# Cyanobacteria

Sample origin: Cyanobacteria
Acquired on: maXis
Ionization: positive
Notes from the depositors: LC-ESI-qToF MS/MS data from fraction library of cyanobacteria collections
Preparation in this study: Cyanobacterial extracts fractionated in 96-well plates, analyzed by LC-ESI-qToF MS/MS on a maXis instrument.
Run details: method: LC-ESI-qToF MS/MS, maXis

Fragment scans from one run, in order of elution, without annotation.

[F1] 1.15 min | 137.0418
48.917	9
59.963	10
89.974	10
90.004	11
90.980	10
97.952	9
97.992	84
98.991	10
99.991	11
100.999	10
106.976	10
106.997	100
108.934	8
110.004	9
113.896	13
116.004	74
116.971	8
117.002	8
122.000	8
131.998	10
134.938	9
134.987	10

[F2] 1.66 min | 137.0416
78.893	7
97.121	8
97.991	86
98.989	10
99.990	8
106.998	74
107.995	10
116.004	100
116.088	7
116.926	8
116.964	6
117.003	7
125.011	8
126.043	7
128.008	9
133.028	8
134.924	10
134.977	11
135.051	7

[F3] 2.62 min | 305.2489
93.069	60
140.997	52
151.948	59
176.892	64
180.898	58
188.105	52
193.089	64
205.941	51
206.015	52
212.919	58
213.966	55
215.080	60
222.917	53
238.032	61
242.939	63
243.922	68
244.991	53
269.150	64
273.902	52
295.194	61
303.191	73
303.227	100

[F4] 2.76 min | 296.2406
111.072	74
133.083	99
135.081	61
139.080	66
140.978	57
151.012	83
155.097	70
170.035	74
177.112	91
184.968	67
190.982	61
217.976	77
219.102	100
221.134	74
228.018	81
236.052	60
246.150	73
257.929	76
261.972	71
269.914	83
273.059	73
276.987	61

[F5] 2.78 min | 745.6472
151.071	74
192.023	76
253.040	98
282.081	93
282.105	80
299.056	65
350.039	82
350.124	100
414.820	76
473.914	69
488.997	72
520.849	82
547.947	70
568.879	78
581.188	82
615.349	69
631.779	70
685.362	87
696.001	76
696.789	69
737.164	76
741.474	82

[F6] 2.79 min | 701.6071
227.241	43
313.102	54
361.012	42
381.127	52
399.269	53
417.041	42
443.115	46
484.524	49
502.849	50
519.584	44
530.002	46
531.322	54
534.322	43
534.377	47
547.267	45
573.795	43
577.878	50
583.874	44
600.033	43
615.824	49
638.813	43
699.365	100

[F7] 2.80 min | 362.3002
133.085	65
135.103	52
147.016	47
147.115	47
159.038	47
177.111	92
183.984	48
188.099	54
194.116	51
195.175	48
199.118	47
232.118	60
263.088	54
265.085	58
279.151	58
289.067	51
325.065	53
342.878	54
345.249	54
351.194	100
354.953	62
360.236	67

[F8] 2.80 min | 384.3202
107.089	50
133.085	99
171.950	47
177.108	46
178.114	48
188.102	49
199.122	54
231.124	50
237.035	50
243.147	100
247.912	50
250.964	46
257.067	45
296.885	56
298.950	47
304.091	44
305.065	44
308.233	56
336.982	51
373.213	57
373.711	43
381.694	46

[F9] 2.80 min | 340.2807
55.019	66
109.098	66
143.085	91
144.077	75
155.093	72
177.114	75
188.100	69
190.114	82
193.117	77
207.136	71
210.110	74
243.069	80
253.043	69
270.147	68
270.199	74
295.043	74
296.783	78
298.173	74
313.384	80
317.116	100
329.174	71
337.662	78

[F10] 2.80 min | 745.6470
210.068	65
229.086	62
331.948	54
363.072	62
388.878	75
392.068	100
394.029	71
420.037	62
444.746	55
488.567	51
545.174	64
550.726	58
557.140	70
610.024	58
611.264	51
619.702	74
631.890	57
668.040	57
690.798	67
741.454	62

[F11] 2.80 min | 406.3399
102.064	100
132.165	75
133.049	82
133.080	70
151.909	88
155.854	72
183.116	82
193.056	73
193.959	72
210.005	82
212.914	73
221.134	90
243.159	73
287.014	83
319.157	78
322.401	98
327.067	82
347.070	80
357.316	77
391.853	82
403.208	78
404.204	80

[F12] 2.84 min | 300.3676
140.143	77
162.969	38
180.965	39
187.140	55
194.056	38
218.971	37
219.973	52
220.934	51
223.091	100
223.943	48
226.099	43
230.115	37
231.085	38
239.234	55
240.984	41
248.056	37
257.973	63
263.731	40
276.203	37
277.094	37
285.149	43
298.133	37

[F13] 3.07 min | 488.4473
171.017	28
172.096	33
206.089	30
230.172	30
253.074	54
259.132	27
270.084	27
299.156	27
321.163	28
337.043	28
354.244	31
372.115	28
397.183	34
407.154	39
413.265	100
414.266	42
426.100	31
431.295	29
449.742	32
454.974	32
470.289	50
473.247	28

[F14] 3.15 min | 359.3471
111.082	54
154.053	53
202.060	58
229.074	52
247.126	65
251.088	55
255.144	55
267.022	66
275.085	55
279.117	63
280.125	64
281.136	100
281.945	64
292.033	62
294.147	55
301.108	56
306.963	54
310.130	60
317.137	71
335.012	53
342.116	53
357.166	76

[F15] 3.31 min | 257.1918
59.959	9
62.002	8
95.057	8
111.046	9
118.036	9
121.098	7
131.105	9
135.113	13
137.029	9
143.976	7
149.132	7
158.045	9
162.970	7
163.107	10
163.916	7
173.050	7
175.064	8
181.120	100
182.124	12
198.920	7
237.080	8
241.993	8

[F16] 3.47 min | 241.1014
124.033	9
128.989	9
140.143	8
141.852	7
142.014	7
151.039	8
151.105	7
162.972	100
179.162	8
180.980	13
181.115	7
189.018	7
190.070	12
199.143	7
201.073	8
203.046	7
203.102	35
207.132	7
211.154	8
224.098	11
225.178	7
239.121	8

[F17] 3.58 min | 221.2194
121.039	44
145.953	44
146.989	45
149.020	74
150.026	80
150.177	42
151.111	50
153.054	40
158.974	40
159.001	49
161.130	100
162.115	73
162.974	52
177.054	57
178.939	61
180.063	39
181.992	42
188.056	45
192.092	49
197.970	40
219.044	58
219.133	65

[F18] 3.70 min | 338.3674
125.093	9
135.086	13
193.083	9
213.035	9
249.050	9
256.056	10
257.977	15
260.962	10
262.037	9
263.067	18
263.125	15
264.106	12
267.135	9
268.970	11
278.104	9
283.128	11
292.899	12
316.145	9
317.119	10
323.162	9
336.116	9
336.249	100

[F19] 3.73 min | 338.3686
101.950	11
103.074	11
151.002	10
166.064	12
177.090	10
179.962	15
184.023	11
191.139	10
212.986	9
242.923	10
259.966	12
262.011	9
263.067	10
263.126	16
263.162	9
279.929	10
288.898	10
293.169	10
311.206	11
318.119	10
329.901	10
336.250	100

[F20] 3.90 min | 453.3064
139.007	64
143.161	70
159.113	69
190.094	62
217.118	67
221.116	71
225.085	63
265.151	66
274.148	70
294.089	62
309.201	81
319.383	63
326.893	67
342.719	75
350.906	67
368.403	81
376.840	70
386.424	70
436.294	64
442.427	82
451.206	100
451.285	67

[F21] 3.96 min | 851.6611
176.955	4
219.140	5
264.096	4
277.185	5
365.247	6
419.905	4
437.193	100
437.252	9
438.194	51
439.203	15
440.833	5
446.135	6
472.791	5
484.968	5
565.271	5
575.930	4
664.405	5
692.931	5
703.079	5
730.224	4
753.736	4
761.871	4

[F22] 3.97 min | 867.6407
150.194	8
221.859	13
263.081	8
273.151	10
392.879	9
430.853	8
437.192	18
453.165	100
454.171	16
455.169	13
455.249	9
456.163	8
528.964	8
567.806	8
663.713	8
674.183	10
676.748	11
680.871	9
682.726	10
767.844	9
771.179	9
777.642	8

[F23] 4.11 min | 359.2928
137.099	29
149.091	24
165.118	31
185.116	23
192.961	25
194.127	25
221.110	47
222.895	34
256.129	24
268.173	35
279.099	100
280.103	71
280.910	35
282.057	24
289.957	28
291.936	25
294.943	23
297.008	26
301.038	34
306.912	24
325.114	25
357.173	37

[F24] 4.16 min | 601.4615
81.937	3
255.111	3
277.172	4
278.998	3
279.097	14
292.995	3
303.149	3
310.228	3
312.855	3
313.179	3
335.120	3
338.382	3
344.863	3
345.165	100
346.170	24
347.178	8
364.191	3
402.844	4
416.841	3
466.985	3
469.302	3
522.786	3

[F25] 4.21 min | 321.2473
107.087	7
110.910	8
138.049	7
140.964	7
159.832	6
162.970	9
162.999	9
165.086	7
165.127	12
184.811	6
216.916	9
219.173	13
240.979	9
241.152	6
242.985	10
279.098	100
280.099	27
281.108	7
290.934	6
297.086	7
297.106	11
303.169	8

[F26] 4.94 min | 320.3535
121.065	52
140.884	45
151.115	48
154.837	48
162.975	55
173.868	50
197.014	54
203.151	52
219.138	51
223.124	57
224.279	51
240.985	100
251.945	45
260.891	51
264.106	58
271.069	66
279.098	71
282.934	46
287.117	55
297.060	45
304.870	45
318.239	69

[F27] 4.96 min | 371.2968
136.048	58
150.099	88
171.025	57
175.062	58
201.094	66
206.083	59
209.886	57
214.912	100
222.928	62
232.925	92
241.081	63
242.133	67
257.152	80
291.191	57
294.950	78
304.144	57
313.225	67
342.907	70
344.187	57
354.872	74
369.185	78
369.291	58

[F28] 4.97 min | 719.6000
135.051	8
135.118	12
174.065	8
191.106	9
223.122	10
362.821	8
371.182	100
372.181	17
373.179	7
433.096	7
475.848	8
544.797	8
552.826	8
555.220	8
568.775	10
574.251	8
590.737	10
605.117	7
606.749	8
621.173	7
622.692	7
629.859	12

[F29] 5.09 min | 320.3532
130.982	32
135.083	34
157.099	26
160.132	26
162.972	35
209.111	24
220.933	23
221.931	25
234.903	24
238.148	24
240.983	29
245.148	28
260.961	28
264.954	27
269.143	24
270.899	27
279.097	28
282.118	24
290.934	22
294.899	23
318.239	100
318.300	26

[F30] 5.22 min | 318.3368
148.115	57
162.969	100
177.079	61
188.919	48
189.086	63
194.155	48
213.000	60
222.984	52
230.993	64
237.129	49
238.999	54
239.135	72
251.023	66
261.865	51
264.921	62
279.094	72
279.120	54
280.865	51
284.906	56
293.039	51
299.224	57
316.188	57

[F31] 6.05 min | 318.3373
107.091	70
148.166	75
168.065	77
179.036	72
191.069	73
197.024	69
213.046	70
229.827	75
232.938	73
234.893	100
241.770	75
241.934	70
250.944	95
259.160	72
275.144	81
276.900	87
278.037	72
278.738	92
287.211	87
293.131	73
303.086	94
316.253	78

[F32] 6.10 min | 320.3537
74.899	11
159.080	10
167.923	8
173.984	9
176.217	9
186.783	8
195.057	10
226.955	9
234.891	9
243.140	9
247.786	8
259.058	8
260.058	8
277.218	9
279.098	15
280.931	14
294.707	9
294.882	8
298.928	11
302.244	8
308.973	8
318.240	100

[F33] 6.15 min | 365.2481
117.097	55
132.001	51
143.087	56
153.034	55
179.169	51
194.910	53
205.158	59
222.913	58
226.945	92
241.151	56
262.258	55
300.875	100
300.937	58
309.880	52
322.140	56
327.197	58
337.934	53
339.898	62
344.921	55
347.966	73
349.219	69
362.017	68

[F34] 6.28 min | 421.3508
109.101	35
121.098	33
153.021	34
161.057	33
217.902	33
222.105	38
288.922	59
296.870	35
308.892	44
321.150	33
325.828	35
355.882	33
357.886	34
364.836	35
373.717	34
374.036	33
381.867	33
381.937	37
387.265	37
401.761	33
419.179	42
419.243	100

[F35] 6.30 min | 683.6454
83.995	83
159.078	88
200.095	88
273.180	88
288.927	100
409.234	90
434.861	85
440.190	90
440.858	98
480.818	88
556.387	90
563.801	98
573.092	90
587.166	85
589.473	94
592.754	98
610.042	92
617.897	87
621.755	85
623.918	85
639.007	85
673.222	94

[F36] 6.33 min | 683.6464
105.070	78
150.130	75
167.833	72
200.101	75
216.929	89
226.952	82
235.125	100
355.176	80
359.197	71
369.248	77
371.040	86
435.209	89
475.300	74
520.271	83
525.247	78
569.274	95
580.826	77
582.761	92
587.759	74
604.362	78
627.597	91
632.823	72

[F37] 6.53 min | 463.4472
128.034	59
156.074	55
157.078	79
173.135	62
185.100	91
235.085	62
235.186	56
237.051	77
243.114	58
250.269	56
325.016	61
365.143	56
370.824	83
376.016	79
377.194	100
380.887	58
385.305	70
394.441	61
402.195	71
407.818	70
461.191	64
461.246	59

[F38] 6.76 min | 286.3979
150.132	34
172.059	40
197.183	34
215.198	33
220.936	100
224.929	37
229.127	35
236.913	33
240.923	44
242.962	35
244.108	40
253.150	32
256.090	39
256.909	45
257.947	34
258.065	48
264.923	35
268.299	85
270.918	32
273.923	36
279.123	46
284.324	60

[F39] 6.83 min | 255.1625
104.009	11
128.113	9
135.132	11
136.991	9
143.935	10
154.114	11
154.977	12
163.066	12
169.103	9
172.035	10
179.063	13
185.036	9
188.025	10
191.176	10
199.181	9
213.036	100
214.041	30
214.090	12
215.032	15
234.936	9
239.049	11
240.059	11

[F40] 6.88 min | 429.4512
135.078	24
158.967	23
161.107	22
226.948	100
229.115	21
234.085	26
241.082	44
258.279	20
262.119	23
270.312	30
293.986	19
302.683	20
311.299	21
341.208	21
347.346	22
348.029	19
350.886	30
359.147	19
363.141	33
373.265	20
406.023	20
407.227	25

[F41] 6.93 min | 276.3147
86.975	74
132.088	79
139.909	92
149.022	92
153.125	72
180.952	79
197.119	70
198.951	100
216.901	89
230.926	70
233.997	75
234.957	70
234.997	84
239.109	80
240.921	75
244.118	70
252.954	79
257.203	75
257.947	87
259.192	72
265.984	92
274.309	100

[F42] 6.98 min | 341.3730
95.056	27
121.058	23
122.056	28
176.147	27
181.086	24
183.979	26
195.963	24
203.001	26
203.103	21
211.143	21
230.925	46
232.919	22
240.254	44
248.213	23
272.944	23
281.921	26
297.984	26
308.974	23
316.729	33
339.184	100
339.229	73
339.279	23

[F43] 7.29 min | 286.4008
56.039	24
90.982	19
113.131	19
151.074	22
154.855	30
158.991	21
185.006	24
187.175	21
201.159	23
207.132	21
207.216	21
211.898	20
220.088	19
220.841	23
220.933	32
232.111	27
238.956	21
240.916	21
262.120	23
265.142	22
268.287	19
284.327	100

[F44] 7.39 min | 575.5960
107.967	66
158.962	100
189.185	63
222.115	66
231.103	67
265.093	60
313.204	67
319.227	62
338.052	62
356.909	66
358.154	79
374.849	63
378.666	71
424.883	67
468.814	77
475.285	64
491.755	89
510.183	63
516.926	67
536.525	77
558.392	64
561.312	67

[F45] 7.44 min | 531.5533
206.904	51
226.931	54
226.958	78
235.132	100
258.908	49
266.914	50
274.795	50
298.182	49
311.153	52
326.898	84
330.921	53
346.180	62
385.239	50
390.016	49
425.823	50
426.842	59
469.811	50
475.218	53
486.253	53
513.709	58
522.338	54
529.282	65

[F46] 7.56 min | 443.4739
99.053	21
176.146	18
199.168	18
224.903	19
243.938	17
260.926	17
288.925	19
297.193	18
299.931	18
332.941	23
334.905	20
335.201	20
340.128	17
373.040	23
374.883	21
389.002	20
397.916	18
422.805	17
424.452	17
432.775	20
441.033	19
441.291	100

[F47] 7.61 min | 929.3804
127.946	9
134.999	10
141.064	16
163.072	10
185.061	11
197.069	31
198.077	11
229.108	9
233.024	100
234.027	23
361.166	10
383.063	9
447.187	9
459.250	10
543.914	9
756.628	9
806.171	13
815.772	9
823.618	9
862.344	10
883.767	10
925.529	9

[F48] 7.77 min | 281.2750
122.059	76
127.114	54
140.916	56
163.113	61
163.144	99
165.033	57
177.126	57
181.169	61
192.220	54
193.007	60
193.948	62
194.106	60
194.906	55
211.146	57
216.955	58
220.937	100
232.000	74
240.112	54
240.146	56
276.028	74
279.120	58
279.194	57

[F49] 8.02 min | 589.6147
140.064	30
213.132	40
226.956	100
239.114	34
278.181	31
279.091	34
296.254	39
307.224	31
308.233	34
334.174	37
337.211	45
345.166	34
408.829	32
433.194	30
462.732	35
487.870	36
495.376	31
506.678	34
524.821	35
564.660	31
573.339	30
587.315	30

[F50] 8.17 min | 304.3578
135.050	65
156.048	79
159.114	61
163.110	76
219.937	59
220.903	79
225.181	59
228.965	74
235.065	61
236.131	68
245.124	62
245.879	59
246.882	88
248.031	62
253.210	61
268.953	67
270.110	100
281.189	64
285.189	58
295.870	62
302.141	80
302.224	64

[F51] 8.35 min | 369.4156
143.004	58
147.028	45
147.113	45
152.949	63
185.120	63
233.071	79
233.928	46
258.281	51
270.277	45
276.887	58
284.882	50
284.909	56
291.165	54
299.123	67
304.257	62
305.262	100
312.091	63
317.161	57
343.032	50
350.016	57
354.329	87
367.342	48

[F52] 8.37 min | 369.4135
88.978	48
101.000	43
119.091	42
121.095	44
123.036	43
129.067	40
149.128	40
201.054	47
256.887	42
286.228	41
291.277	59
292.257	100
293.131	40
301.212	56
304.251	42
305.934	40
309.211	55
328.236	41
332.269	44
348.186	54
360.285	46
367.334	85

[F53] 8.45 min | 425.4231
121.062	35
177.162	32
209.115	32
220.938	60
224.140	40
254.082	36
273.036	33
287.779	36
288.923	100
343.258	33
359.889	32
361.858	32
370.017	34
378.953	36
382.245	32
386.185	32
387.270	37
394.225	45
401.047	36
413.373	33
423.277	62
423.797	32

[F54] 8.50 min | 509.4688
140.066	20
211.209	27
212.916	20
226.950	29
274.161	23
343.109	25
384.903	29
389.155	25
389.242	100
389.351	29
390.259	39
392.854	22
393.971	23
397.178	24
397.277	20
418.083	22
442.283	20
451.328	22
474.299	24
474.388	29
483.780	21
507.309	43

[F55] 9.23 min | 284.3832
71.949	47
116.099	52
124.074	51
128.103	49
150.888	54
167.141	49
172.066	57
174.029	47
177.165	48
179.184	52
184.163	51
210.074	49
215.170	52
220.863	52
233.153	57
236.275	47
241.155	52
245.243	56
249.742	52
268.300	100
282.235	57
282.349	58

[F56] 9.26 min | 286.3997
78.014	5
95.083	5
105.069	5
126.964	5
135.120	7
145.102	6
149.136	5
152.123	5
154.150	6
176.967	5
188.117	5
195.893	5
206.119	5
210.883	5
214.147	6
220.935	13
221.935	8
237.906	5
239.776	5
243.132	5
284.162	6
284.293	100

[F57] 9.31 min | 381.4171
107.967	22
109.100	100
126.013	24
154.128	29
159.967	19
193.207	17
202.028	22
213.127	19
226.949	19
242.924	21
243.942	17
247.875	19
257.241	21
282.250	19
288.919	19
311.131	18
323.811	18
341.274	23
346.115	22
362.845	17
366.014	17
379.075	23

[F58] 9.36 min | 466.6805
142.019	53
156.191	73
226.948	61
242.278	100
258.891	62
298.924	67
308.822	71
335.148	61
349.895	95
353.289	59
380.277	56
382.345	53
418.277	58
432.295	44

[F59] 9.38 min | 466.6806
131.081	66
158.962	72
165.095	77
226.951	62
240.270	66
353.216	66
362.921	63
382.847	94
388.267	82
401.125	75
401.827	68
408.682	63
415.405	63
418.286	75
420.168	78
427.289	62
432.294	62
435.336	100
453.410	62
462.704	63
464.294	86
464.997	75

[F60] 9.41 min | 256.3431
73.094	75
109.101	100
111.115	54
117.088	74
123.114	61
124.012	53
132.910	61
156.138	62
166.967	54
168.066	58
187.937	53
189.164	53
194.942	59
195.910	53
213.092	63
214.996	62
231.066	75
232.155	51
233.217	51
235.875	62
238.244	51
240.272	59

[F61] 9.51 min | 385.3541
137.126	47
158.964	41
175.148	44
217.077	41
220.935	50
227.837	34
250.909	38
280.818	37
284.123	51
285.877	37
291.035	54
327.789	51
343.120	34
345.269	43
352.764	36
355.326	47
361.865	39
369.044	43
377.299	60
382.438	52
383.273	100
383.443	53

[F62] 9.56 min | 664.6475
123.110	32
146.113	30
174.103	30
177.089	39
189.142	27
226.950	82
243.141	34
253.281	27
283.253	29
305.139	27
361.795	31
385.260	27
533.029	38
610.313	29
628.407	27
641.607	28
645.444	27
653.438	27
661.447	62
661.957	27
662.165	40
662.461	100

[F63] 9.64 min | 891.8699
158.966	15
184.901	8
273.182	9
398.013	8
408.205	38
409.212	16
464.246	8
465.275	100
466.279	36
466.542	16
467.275	53
467.539	11
479.254	8
485.290	8
489.266	10
525.817	7
534.492	8
616.292	7
629.360	7
734.615	7
813.291	8
853.473	8
